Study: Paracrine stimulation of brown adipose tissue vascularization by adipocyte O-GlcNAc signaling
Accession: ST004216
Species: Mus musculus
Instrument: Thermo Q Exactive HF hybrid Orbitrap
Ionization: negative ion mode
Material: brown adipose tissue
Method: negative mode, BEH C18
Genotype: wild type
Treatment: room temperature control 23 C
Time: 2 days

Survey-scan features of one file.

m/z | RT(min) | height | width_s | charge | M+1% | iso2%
143.0349 | 11.06 | 1.6e4 | 3 | - | - | -
471.1060 | 11.06 | 1.3e4 | 4 | - | - | -
297.2797 | 11.08 | 2.0e4 | 5 | - | - | -
737.4977 | 11.08 | 1.3e4 | 8 | - | - | -
850.5647 | 11.10 | 9.7e4 | 8 | 1 | 53 | -
590.4461 | 11.10 | 1.4e4 | 5 | - | - | -
146.9661 | 11.11 | 1.0e5 | 55 | - | - | -
918.5505 | 11.11 | 2.2e4 | 9 | 1 | 65 | -
986.5383 | 11.11 | 1.1e4 | 9 | - | - | -
465.3041 | 11.13 | 2.1e5 | 7 | 1 | 27 | 3
762.5115 | 11.13 | 6.4e4 | 8 | 1 | 50 | -
393.1716 | 11.13 | 3.3e4 | 119 | - | - | -
533.2910 | 11.13 | 3.1e4 | 7 | 1 | 38 | -
387.1143 | 11.13 | 1.2e4 | 122 | - | - | -
462.2569 | 11.14 | 2.2e4 | 6 | - | - | -
830.4982 | 11.14 | 1.4e4 | 8 | 1 | 37 | -
786.5687 | 11.14 | 1.2e4 | 19 | - | - | -
925.5236 | 11.15 | 8.0e4 | 5 | 1 | 50 | 19
788.5845 | 11.15 | 3.2e4 | 12 | 1 | 53 | -
947.5076 | 11.16 | 2.6e4 | 6 | 1 | 49 | -
192.9706 | 11.16 | 1.5e4 | 34 | - | - | -
238.9315 | 11.17 | 4.6e4 | 57 | - | - | -
119.9470 | 11.17 | 4.2e4 | 56 | - | - | -
859.5381 | 11.17 | 2.4e4 | 10 | 1 | 59 | -
278.9239 | 11.17 | 3.3e4 | 27 | - | - | -
396.9328 | 11.17 | 3.0e4 | 22 | - | - | -
197.9632 | 11.17 | 1.7e4 | 48 | - | - | -
121.9441 | 11.17 | 1.4e4 | 54 | - | - | -
724.5313 | 11.17 | 1.3e4 | 13 | - | - | -
210.9367 | 11.18 | 2.1e4 | 30 | - | - | -
492.9148 | 11.18 | 1.9e4 | 26 | - | - | -
323.2954 | 11.18 | 1.9e4 | 5 | - | - | -
300.9503 | 11.18 | 1.4e4 | 22 | - | - | -
374.9064 | 11.18 | 1.3e4 | 49 | - | - | -
863.5694 | 11.18 | 1.2e4 | 14 | - | - | -
220.9654 | 11.19 | 1.1e5 | 83 | - | - | -
260.9578 | 11.19 | 5.3e4 | 27 | - | - | -
306.9189 | 11.19 | 3.5e4 | 56 | - | - | -
346.9115 | 11.19 | 2.5e4 | 22 | - | - | -
801.5511 | 11.19 | 1.9e4 | 9 | 1 | 27 | -
143.0350 | 11.19 | 1.9e4 | 11 | - | - | -
414.8989 | 11.19 | 1.4e4 | 22 | - | - | -
459.3265 | 11.20 | 1.0e5 | 6 | 1 | 36 | 7
356.9403 | 11.20 | 7.6e4 | 50 | - | - | -
174.0020 | 11.20 | 5.3e4 | 90 | - | - | -
170.9443 | 11.20 | 2.0e4 | 56 | - | - | -
318.9165 | 11.20 | 1.4e4 | 26 | - | - | -
308.9160 | 11.20 | 1.2e4 | 56 | - | - | -
322.9760 | 11.20 | 1.2e4 | 31 | - | - | -
250.9290 | 11.20 | 1.2e4 | 23 | - | - | -
129.9758 | 11.21 | 1.5e5 | 119 | - | - | -
92.9280 | 11.21 | 2.4e4 | 43 | - | - | -
240.9286 | 11.21 | 1.6e4 | 30 | - | - | -
464.9200 | 11.21 | 1.3e4 | 24 | - | - | -
233.0469 | 11.22 | 4.4e4 | 159 | - | - | -
424.9276 | 11.22 | 3.9e4 | 31 | - | - | -
800.5478 | 11.22 | 3.6e4 | 10 | - | - | -
858.6829 | 11.22 | 1.6e4 | 21 | - | - | -
368.9380 | 11.22 | 1.2e4 | 12 | - | - | -
288.9527 | 11.23 | 1.3e5 | 49 | - | - | -
328.9454 | 11.23 | 4.9e4 | 29 | - | - | -
152.9783 | 11.24 | 2.2e4 | 46 | - | - | -
94.9251 | 11.24 | 1.5e4 | 54 | - | - | -
637.5902 | 11.28 | 4.3e4 | 22 | 1 | 46 | 12
857.6796 | 11.28 | 2.5e4 | 22 | - | - | -
894.5511 | 11.30 | 1.1e5 | 9 | 1 | 54 | 15
962.5396 | 11.31 | 4.6e4 | 9 | 1 | 55 | 22
884.5237 | 11.31 | 1.3e4 | 7 | 1 | 51 | -
926.5273 | 11.32 | 3.2e4 | 10 | - | - | -
527.2890 | 11.32 | 2.0e4 | 5 | 1 | 37 | -
462.2567 | 11.32 | 1.6e4 | 10 | 2 | 71 | -
816.5361 | 11.32 | 1.6e4 | 7 | 1 | 47 | 40
627.5623 | 11.32 | 1.4e4 | 18 | 1 | 46 | -
1030.5252 | 11.32 | 1.3e4 | 9 | - | - | -
91.8425 | 11.32 | 1.3e4 | 6 | - | - | -
165.9791 | 11.33 | 2.8e5 | 122 | 1 | 8 | -
143.0350 | 11.33 | 2.0e4 | 5 | - | - | -
874.4867 | 11.33 | 1.2e4 | 8 | - | - | -
115.0208 | 11.33 | 1.2e4 | 32 | - | - | -
806.4984 | 11.34 | 2.3e4 | 8 | 1 | 49 | -
553.4940 | 11.34 | 1.8e4 | 8 | 1 | 45 | -
738.5100 | 11.35 | 1.4e5 | 8 | 1 | 46 | -
84.9907 | 11.35 | 2.3e4 | 98 | - | - | -
157.0119 | 11.36 | 9.5e4 | 101 | - | - | -
762.5118 | 11.37 | 4.5e4 | 10 | 1 | 55 | 13
143.0349 | 11.38 | 1.5e4 | 4 | - | - | -
337.3111 | 11.41 | 3.7e4 | 4 | 1 | 22 | -
560.4360 | 11.41 | 1.3e4 | 4 | - | - | -
727.5306 | 11.44 | 2.9e4 | 12 | 1 | 49 | -
479.3225 | 11.44 | 1.8e4 | 6 | - | - | -
788.5480 | 11.44 | 1.6e4 | 10 | 1 | 45 | -
872.5675 | 11.46 | 1.0e5 | 13 | 1 | 51 | -
747.5677 | 11.46 | 7.3e4 | 7 | 1 | 45 | 11
815.5561 | 11.46 | 1.7e4 | 7 | - | - | -
505.3318 | 11.47 | 2.0e5 | 4 | 1 | 39 | 6
940.5558 | 11.47 | 4.3e4 | 13 | 1 | 51 | -
794.5505 | 11.47 | 1.7e4 | 10 | - | - | -
1008.5417 | 11.47 | 1.3e4 | 12 | 1 | 57 | -
99.0064 | 11.48 | 3.7e4 | 93 | - | - | -
604.4617 | 11.48 | 3.1e4 | 5 | 1 | 41 | -
